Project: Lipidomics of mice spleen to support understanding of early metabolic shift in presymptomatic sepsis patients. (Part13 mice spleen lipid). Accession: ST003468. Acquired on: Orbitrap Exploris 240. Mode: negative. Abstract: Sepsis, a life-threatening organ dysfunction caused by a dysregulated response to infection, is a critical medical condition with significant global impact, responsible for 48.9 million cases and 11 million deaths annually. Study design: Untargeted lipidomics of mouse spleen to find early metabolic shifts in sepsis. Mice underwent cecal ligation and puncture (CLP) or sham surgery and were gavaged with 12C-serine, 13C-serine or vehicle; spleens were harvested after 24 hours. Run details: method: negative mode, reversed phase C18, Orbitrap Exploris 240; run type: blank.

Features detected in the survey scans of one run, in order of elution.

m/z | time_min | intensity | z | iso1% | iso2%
460.875 | 0.79 | 3.9e4 | - | - | -
249.149 | 0.79 | 3.2e4 | - | - | -
279.857 | 0.79 | 2.7e4 | - | - | -
430.067 | 0.79 | 2.6e4 | - | - | -
555.961 | 0.79 | 2.5e4 | - | - | -
313.238 | 0.79 | 2.3e4 | - | - | -
505.137 | 0.79 | 2.1e4 | - | - | -
454.017 | 0.80 | 5.1e4 | - | - | -
246.852 | 0.80 | 4.4e4 | - | - | -
413.052 | 0.80 | 4.2e4 | - | - | -
523.970 | 0.80 | 3.8e4 | - | - | -
239.129 | 0.80 | 3.4e4 | - | - | -
622.790 | 0.80 | 3.0e4 | - | - | -
621.079 | 0.80 | 2.9e4 | - | - | -
422.035 | 0.80 | 2.7e4 | - | - | -
267.847 | 0.80 | 2.3e4 | - | - | -
493.112 | 0.80 | 2.2e4 | - | - | -
513.941 | 0.81 | 4.3e4 | - | - | -
311.223 | 0.81 | 3.7e4 | - | - | -
250.847 | 0.81 | 3.0e4 | - | - | -
239.067 | 0.82 | 2.7e4 | - | - | -
440.909 | 0.82 | 2.2e4 | - | - | -
419.958 | 0.82 | 2.2e4 | - | - | -
589.940 | 0.82 | 2.1e4 | - | - | -
258.952 | 0.83 | 3.1e4 | - | - | -
409.930 | 0.83 | 2.9e4 | - | - | -
441.892 | 0.83 | 2.7e4 | - | - | -
528.863 | 0.83 | 2.5e4 | - | - | -
307.897 | 0.83 | 2.4e4 | - | - | -
208.977 | 0.84 | 5.3e4 | - | - | -
508.816 | 0.84 | 4.3e4 | - | - | -
436.817 | 0.84 | 2.4e4 | - | - | -
319.762 | 0.84 | 2.2e4 | - | - | -
309.174 | 0.85 | 5.7e4 | - | - | -
310.905 | 0.85 | 2.1e4 | - | - | -
396.867 | 0.86 | 2.2e4 | - | - | -
322.761 | 0.86 | 2.1e4 | - | - | -
473.054 | 0.87 | 5.5e4 | - | - | -
497.035 | 0.87 | 3.6e4 | - | - | -
401.052 | 0.87 | 3.0e4 | - | - | -
712.774 | 0.87 | 2.7e4 | - | - | -
666.060 | 0.87 | 2.6e4 | - | - | -
238.871 | 0.87 | 2.5e4 | - | - | -
280.825 | 0.87 | 2.3e4 | - | - | -
408.863 | 0.87 | 2.3e4 | - | - | -
451.967 | 0.88 | 4.7e4 | - | - | -
479.030 | 0.88 | 4.5e4 | - | - | -
460.950 | 0.88 | 3.6e4 | - | - | -
515.959 | 0.88 | 2.6e4 | - | - | -
514.833 | 0.88 | 2.6e4 | - | - | -
590.834 | 0.88 | 2.5e4 | - | - | -
784.766 | 0.88 | 2.3e4 | - | - | -
456.006 | 0.88 | 2.3e4 | - | - | -
656.806 | 0.88 | 2.2e4 | - | - | -
470.978 | 0.90 | 5.6e4 | - | - | -
353.200 | 0.90 | 4.0e4 | - | - | -
716.778 | 0.90 | 3.5e4 | - | - | -
435.948 | 0.90 | 2.2e4 | - | - | -
609.057 | 0.91 | 2.6e4 | - | - | -
344.885 | 0.91 | 2.2e4 | - | - | -
304.926 | 0.91 | 2.1e4 | - | - | -
415.031 | 0.92 | 2.8e4 | - | - | -
397.226 | 0.92 | 2.7e4 | - | - | -
487.071 | 0.93 | 4.5e4 | - | - | -
684.827 | 0.93 | 2.8e4 | - | - | -
836.779 | 0.93 | 2.2e4 | - | - | -
687.773 | 0.93 | 2.2e4 | - | - | -
342.887 | 0.94 | 2.4e4 | - | - | -
587.960 | 0.95 | 2.6e4 | - | - | -
201.822 | 0.95 | 2.2e4 | - | - | -
579.064 | 0.96 | 5.8e4 | - | - | -
285.207 | 0.96 | 2.5e4 | - | - | -
722.796 | 0.96 | 2.2e4 | - | - | -
516.025 | 0.96 | 2.1e4 | - | - | -
223.029 | 0.97 | 4.8e4 | - | - | -
505.996 | 0.97 | 3.2e4 | - | - | -
253.960 | 0.98 | 3.1e4 | - | - | -
219.950 | 0.98 | 2.2e4 | - | - | -
655.062 | 1.00 | 2.4e4 | - | - | -
275.824 | 1.00 | 2.3e4 | - | - | -
492.831 | 1.01 | 3.4e4 | - | - | -
706.759 | 1.01 | 3.3e4 | - | - | -
212.946 | 1.02 | 4.6e4 | - | - | -
440.829 | 1.02 | 3.5e4 | - | - | -
203.845 | 1.02 | 2.9e4 | - | - | -
324.942 | 1.02 | 2.8e4 | - | - | -
389.891 | 1.02 | 2.4e4 | - | - | -
519.850 | 1.02 | 2.2e4 | - | - | -
622.856 | 1.03 | 2.7e4 | - | - | -
690.778 | 1.04 | 2.7e4 | - | - | -
435.875 | 1.05 | 2.7e4 | - | - | -
368.889 | 1.05 | 2.4e4 | - | - | -
547.073 | 1.06 | 5.4e4 | - | - | -
452.845 | 1.06 | 4.2e4 | - | - | -
616.840 | 1.06 | 3.3e4 | - | - | -
549.936 | 1.06 | 2.8e4 | - | - | -
836.715 | 1.06 | 2.6e4 | - | - | -
457.879 | 1.06 | 2.4e4 | - | - | -
218.778 | 1.06 | 2.4e4 | - | - | -
238.871 | 1.06 | 2.1e4 | - | - | -
571.973 | 1.07 | 5.6e4 | 1 | 51 | 49
650.791 | 1.07 | 4.2e4 | - | - | -
553.048 | 1.07 | 3.8e4 | - | - | -
312.857 | 1.07 | 3.7e4 | - | - | -
536.966 | 1.07 | 3.7e4 | - | - | -
571.054 | 1.07 | 3.5e4 | - | - | -
440.910 | 1.07 | 3.4e4 | - | - | -
212.929 | 1.07 | 3.3e4 | - | - | -
509.966 | 1.07 | 3.0e4 | - | - | -
762.774 | 1.07 | 2.9e4 | - | - | -
373.045 | 1.07 | 2.7e4 | - | - | -
548.852 | 1.07 | 2.4e4 | - | - | -
522.195 | 1.07 | 2.1e4 | - | - | -
507.938 | 1.08 | 4.0e4 | - | - | -
424.843 | 1.08 | 2.9e4 | - | - | -
535.019 | 1.10 | 4.9e4 | - | - | -
580.014 | 1.10 | 3.9e4 | - | - | -
547.939 | 1.10 | 3.5e4 | - | - | -
337.205 | 1.10 | 3.3e4 | - | - | -
644.789 | 1.10 | 3.2e4 | - | - | -
561.090 | 1.11 | 3.9e4 | - | - | -
421.841 | 1.11 | 3.7e4 | - | - | -
330.877 | 1.11 | 2.5e4 | - | - | -
768.792 | 1.12 | 4.7e4 | - | - | -
622.790 | 1.12 | 2.9e4 | - | - | -
522.848 | 1.12 | 2.3e4 | - | - | -
551.800 | 1.13 | 2.6e4 | - | - | -
279.857 | 1.13 | 2.5e4 | - | - | -
510.802 | 1.13 | 2.1e4 | - | - | -
518.833 | 1.14 | 4.8e4 | - | - | -
284.950 | 1.14 | 2.6e4 | - | - | -
722.795 | 1.14 | 2.1e4 | - | - | -
344.885 | 1.15 | 3.0e4 | - | - | -
225.002 | 1.15 | 2.5e4 | - | - | -
381.232 | 1.16 | 2.4e4 | - | - | -
551.051 | 1.19 | 4.3e4 | - | - | -
519.850 | 1.20 | 2.4e4 | - | - | -
281.854 | 1.20 | 2.1e4 | - | - | -
324.942 | 1.21 | 3.3e4 | - | - | -
212.786 | 1.21 | 2.1e4 | - | - | -
257.955 | 1.22 | 4.7e4 | - | - | -
636.031 | 1.23 | 4.7e4 | 1 | 62 | 36
223.028 | 1.23 | 2.2e4 | - | - | -
653.084 | 1.24 | 4.2e4 | - | - | -
663.976 | 1.24 | 2.9e4 | - | - | -
369.207 | 1.25 | 5.2e4 | - | - | -
212.911 | 1.29 | 4.5e4 | - | - | -
648.790 | 1.29 | 3.1e4 | - | - | -
582.804 | 1.29 | 2.8e4 | - | - | -
774.747 | 1.30 | 2.7e4 | - | - | -
299.259 | 1.32 | 3.2e4 | - | - | -
528.863 | 1.32 | 2.3e4 | - | - | -
634.762 | 1.33 | 2.2e4 | - | - | -
503.066 | 1.34 | 4.5e4 | - | - | -
219.950 | 1.34 | 2.5e4 | - | - | -
285.853 | 1.36 | 3.2e4 | - | - | -
362.934 | 1.36 | 3.0e4 | - | - | -
463.853 | 1.36 | 2.8e4 | - | - | -
514.164 | 1.36 | 2.8e4 | - | - | -
307.936 | 1.36 | 2.7e4 | - | - | -
227.894 | 1.38 | 5.1e4 | - | - | -
352.854 | 1.38 | 2.8e4 | - | - | -
222.028 | 1.38 | 2.8e4 | - | - | -
482.810 | 1.38 | 2.7e4 | - | - | -
521.991 | 1.38 | 2.4e4 | - | - | -
323.997 | 1.38 | 2.3e4 | - | - | -
550.798 | 1.38 | 2.2e4 | - | - | -
258.959 | 1.38 | 2.1e4 | - | - | -
384.161 | 1.39 | 2.2e4 | - | - | -
573.926 | 1.40 | 3.4e4 | - | - | -
583.955 | 1.40 | 3.3e4 | - | - | -
571.928 | 1.40 | 2.7e4 | - | - | -
304.926 | 1.40 | 2.3e4 | - | - | -
447.064 | 1.40 | 2.2e4 | - | - | -
621.958 | 1.41 | 5.6e4 | - | - | -
563.361 | 1.41 | 4.5e4 | - | - | -
328.753 | 1.41 | 3.2e4 | - | - | -
440.909 | 1.41 | 3.0e4 | - | - | -
273.918 | 1.41 | 3.0e4 | - | - | -
210.884 | 1.41 | 2.9e4 | - | - | -
522.195 | 1.41 | 2.6e4 | - | - | -
306.919 | 1.41 | 2.5e4 | - | - | -
594.014 | 1.42 | 5.2e4 | - | - | -
610.984 | 1.42 | 5.2e4 | - | - | -
623.955 | 1.42 | 5.0e4 | - | - | -
513.368 | 1.42 | 4.4e4 | - | - | -
619.016 | 1.42 | 3.8e4 | - | - | -
304.902 | 1.42 | 3.4e4 | - | - | -
388.874 | 1.42 | 3.4e4 | - | - | -
551.799 | 1.42 | 2.8e4 | - | - | -
593.097 | 1.42 | 2.8e4 | - | - | -
201.822 | 1.42 | 2.3e4 | - | - | -
306.937 | 1.43 | 5.7e4 | - | - | -
223.028 | 1.43 | 5.1e4 | - | - | -
342.051 | 1.43 | 4.6e4 | - | - | -
324.758 | 1.43 | 3.8e4 | - | - | -
771.334 | 1.43 | 3.6e4 | - | - | -
627.067 | 1.43 | 3.5e4 | - | - | -
583.986 | 1.43 | 3.1e4 | - | - | -
239.060 | 1.43 | 3.1e4 | - | - | -
